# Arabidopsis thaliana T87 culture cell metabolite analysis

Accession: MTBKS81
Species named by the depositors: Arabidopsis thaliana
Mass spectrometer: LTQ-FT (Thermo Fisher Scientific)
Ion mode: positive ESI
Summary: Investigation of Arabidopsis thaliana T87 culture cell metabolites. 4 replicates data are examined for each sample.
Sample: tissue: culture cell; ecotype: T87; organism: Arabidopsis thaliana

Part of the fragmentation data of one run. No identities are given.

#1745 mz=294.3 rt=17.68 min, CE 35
m/z 173.0 ... 2, 249.0 ... 100, 250.1 ... 11.

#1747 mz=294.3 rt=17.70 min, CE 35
m/z 173.0 ... 2, 249.1 ... 100, 250.2 ... 11.

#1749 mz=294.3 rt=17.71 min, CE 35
m/z 173.0 ... 2, 249.0 ... 100, 250.1 ... 10.

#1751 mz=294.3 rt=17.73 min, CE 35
m/z 173.0 ... 3, 249.0 ... 100, 250.0 ... 10.

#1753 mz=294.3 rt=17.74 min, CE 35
m/z 173.0 ... 2, 249.1 ... 100, 250.0 ... 10.

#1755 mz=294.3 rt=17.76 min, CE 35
m/z 173.0 ... 2, 249.1 ... 100, 250.1 ... 9.

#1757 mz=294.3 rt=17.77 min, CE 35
m/z 173.1 ... 3, 249.1 ... 100, 250.2 ... 8.

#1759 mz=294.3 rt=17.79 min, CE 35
m/z 173.0 ... 2, 249.0 ... 100, 250.0 ... 12.

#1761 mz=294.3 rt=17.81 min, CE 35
m/z 173.0 ... 2, 249.1 ... 100, 250.1 ... 8.

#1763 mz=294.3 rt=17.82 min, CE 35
m/z 173.0 ... 2, 249.0 ... 100, 250.1 ... 9.

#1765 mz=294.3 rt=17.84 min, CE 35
m/z 173.0 ... 2, 249.0 ... 100, 250.0 ... 11.

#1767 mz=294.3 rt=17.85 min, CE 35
m/z 173.1 ... 3, 249.1 ... 100, 250.1 ... 10.

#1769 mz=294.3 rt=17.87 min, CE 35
m/z 173.0 ... 2, 249.1 ... 100, 250.0 ... 9.

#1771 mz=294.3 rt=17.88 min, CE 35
m/z 173.1 ... 3, 249.0 ... 100, 250.0 ... 12.

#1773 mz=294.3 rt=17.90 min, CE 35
m/z 173.0 ... 3, 249.0 ... 100, 250.1 ... 11.

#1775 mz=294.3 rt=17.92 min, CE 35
m/z 249.1 ... 100, 250.1 ... 11.

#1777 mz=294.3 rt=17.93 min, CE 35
m/z 173.0 ... 2, 249.0 ... 100, 250.2 ... 9.

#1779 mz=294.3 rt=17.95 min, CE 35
m/z 173.0 ... 3, 249.0 ... 100, 250.2 ... 9.

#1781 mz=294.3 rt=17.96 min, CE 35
m/z 249.0 ... 100, 250.0 ... 9.

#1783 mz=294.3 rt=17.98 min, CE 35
m/z 173.0 ... 3, 249.0 ... 100, 250.1 ... 9.

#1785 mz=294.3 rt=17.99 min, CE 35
m/z 249.1 ... 100, 250.1 ... 9.

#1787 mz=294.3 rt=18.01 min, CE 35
m/z 249.1 ... 100, 250.2 ... 9.

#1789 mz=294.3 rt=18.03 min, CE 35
m/z 173.1 ... 3, 249.1 ... 100, 250.1 ... 9.

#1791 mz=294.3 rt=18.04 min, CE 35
m/z 173.0 ... 3, 249.0 ... 100, 250.1 ... 9.

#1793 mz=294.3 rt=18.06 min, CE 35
m/z 173.1 ... 2, 249.0 ... 100, 250.1 ... 10.

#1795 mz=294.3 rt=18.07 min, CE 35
m/z 173.0 ... 2, 249.1 ... 100, 250.0 ... 11.

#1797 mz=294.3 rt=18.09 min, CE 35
m/z 173.0 ... 2, 249.0 ... 100, 250.1 ... 11.

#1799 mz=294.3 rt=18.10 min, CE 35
m/z 173.0 ... 3, 249.1 ... 100, 250.1 ... 10.

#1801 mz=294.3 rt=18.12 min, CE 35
m/z 173.2 ... 2, 249.0 ... 100, 250.0 ... 11.

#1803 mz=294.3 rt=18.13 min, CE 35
m/z 173.0 ... 2, 249.0 ... 100, 250.1 ... 11.

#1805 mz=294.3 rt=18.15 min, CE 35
m/z 173.1 ... 3, 249.0 ... 100, 250.1 ... 10.

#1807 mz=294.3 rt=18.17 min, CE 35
m/z 249.0 ... 100, 250.0 ... 11.

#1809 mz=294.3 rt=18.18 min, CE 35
m/z 173.0 ... 3, 249.0 ... 100, 250.0 ... 10.

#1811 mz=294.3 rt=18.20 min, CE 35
m/z 173.0 ... 3, 249.0 ... 100, 250.0 ... 12.

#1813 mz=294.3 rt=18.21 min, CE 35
m/z 173.1 ... 3, 249.1 ... 100, 250.2 ... 11.

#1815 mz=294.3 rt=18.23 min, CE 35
m/z 173.1 ... 3, 249.0 ... 100, 250.0 ... 13.

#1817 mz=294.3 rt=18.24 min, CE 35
m/z 249.1 ... 100, 250.1 ... 10.

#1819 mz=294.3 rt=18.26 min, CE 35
m/z 249.0 ... 100, 250.0 ... 9.

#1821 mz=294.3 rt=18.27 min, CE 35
m/z 249.0 ... 100, 250.1 ... 8.

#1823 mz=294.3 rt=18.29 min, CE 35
m/z 173.0 ... 3, 249.0 ... 100, 250.1 ... 9.

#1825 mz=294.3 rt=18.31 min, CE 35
m/z 173.0 ... 2, 249.1 ... 100, 250.1 ... 10.

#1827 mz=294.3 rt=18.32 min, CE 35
m/z 173.1 ... 2, 249.0 ... 100, 250.1 ... 11.

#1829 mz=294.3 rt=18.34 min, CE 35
m/z 249.0 ... 100, 250.2 ... 10.

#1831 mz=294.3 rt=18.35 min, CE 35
m/z 249.1 ... 100, 250.1 ... 10.

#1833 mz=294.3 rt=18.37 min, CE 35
m/z 249.0 ... 100, 250.1 ... 8.

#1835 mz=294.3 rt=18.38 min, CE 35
m/z 249.1 ... 100, 250.1 ... 10.

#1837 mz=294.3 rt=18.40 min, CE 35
m/z 173.0 ... 2, 249.0 ... 100, 250.1 ... 10.

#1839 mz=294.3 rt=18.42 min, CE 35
m/z 249.0 ... 100, 250.0 ... 9.

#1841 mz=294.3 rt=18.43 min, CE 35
m/z 249.0 ... 100, 250.1 ... 11.

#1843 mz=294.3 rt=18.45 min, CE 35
m/z 249.1 ... 100, 250.1 ... 10.

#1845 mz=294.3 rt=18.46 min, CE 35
m/z 173.0 ... 2, 249.1 ... 100, 250.2 ... 11.

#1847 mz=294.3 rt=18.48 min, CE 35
m/z 173.1 ... 2, 249.1 ... 100, 250.1 ... 9.

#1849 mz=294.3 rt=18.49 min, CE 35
m/z 173.1 ... 3, 249.0 ... 100, 250.0 ... 9.

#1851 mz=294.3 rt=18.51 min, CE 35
m/z 249.0 ... 100, 250.1 ... 9.

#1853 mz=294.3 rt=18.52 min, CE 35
m/z 173.0 ... 3, 249.0 ... 100, 250.1 ... 13.

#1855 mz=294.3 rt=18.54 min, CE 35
m/z 173.0 ... 2, 249.1 ... 100, 250.1 ... 11.

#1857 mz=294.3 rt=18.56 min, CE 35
m/z 173.1 ... 2, 249.1 ... 100, 250.1 ... 9.

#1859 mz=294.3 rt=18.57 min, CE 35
m/z 173.1 ... 3, 249.0 ... 100, 250.0 ... 8.

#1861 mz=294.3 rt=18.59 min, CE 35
m/z 173.0 ... 2, 249.1 ... 100, 250.1 ... 9.

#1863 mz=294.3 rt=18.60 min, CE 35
m/z 173.1 ... 3, 249.1 ... 100, 250.1 ... 9.
